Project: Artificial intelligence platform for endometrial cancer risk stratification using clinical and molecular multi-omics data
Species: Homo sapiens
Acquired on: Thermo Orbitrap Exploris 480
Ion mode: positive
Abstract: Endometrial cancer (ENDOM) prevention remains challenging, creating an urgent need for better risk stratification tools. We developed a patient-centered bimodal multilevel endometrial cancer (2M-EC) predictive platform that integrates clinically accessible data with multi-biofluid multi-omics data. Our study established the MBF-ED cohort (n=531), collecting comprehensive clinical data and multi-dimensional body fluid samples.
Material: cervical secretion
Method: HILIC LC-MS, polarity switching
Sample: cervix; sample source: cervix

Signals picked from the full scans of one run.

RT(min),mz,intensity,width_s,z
0.19,83.060,4.8e5,8,-
0.27,99.055,6.4e5,14,-
0.30,114.066,4.3e5,19,-
0.35,668.074,2.3e6,3,1
0.35,666.057,1.1e6,3,1
0.36,429.373,1.3e6,3,1
0.36,502.335,3.1e5,3,-
0.37,694.137,2.6e6,3,1
0.37,437.116,8.6e5,3,-
0.37,436.108,5.3e5,3,-
0.37,491.292,4.8e5,5,1
0.37,236.060,2.7e5,3,-
0.38,371.126,7.7e5,5,-
0.38,355.152,7.7e5,5,-
0.38,383.184,6.5e5,3,-
0.38,399.158,6.5e5,2,-
0.38,379.318,3.7e5,3,-
0.38,281.245,3.5e5,4,-
0.38,179.997,3.1e5,3,-
0.39,520.433,3.1e6,3,1
0.39,369.351,2.9e6,4,1
0.39,548.428,2.5e6,3,1
0.39,548.386,1.5e6,2,-
0.39,646.395,1.3e6,3,-
0.39,406.233,1.0e6,2,-
0.39,538.444,9.1e5,3,1
0.39,303.289,7.2e5,3,-
0.39,492.364,4.6e5,3,-
0.39,459.158,4.2e5,4,-
0.39,253.214,3.2e5,4,-
0.39,387.100,2.6e5,5,-
0.40,251.047,2.6e6,3,1
0.40,325.271,2.5e6,3,1
0.40,307.109,1.9e6,3,-
0.40,444.299,1.9e6,3,-
0.40,492.323,1.4e6,3,1
0.40,377.196,1.3e6,3,-
0.40,443.184,1.2e6,5,1
0.40,427.210,1.1e6,5,1
0.40,313.214,8.8e5,3,-
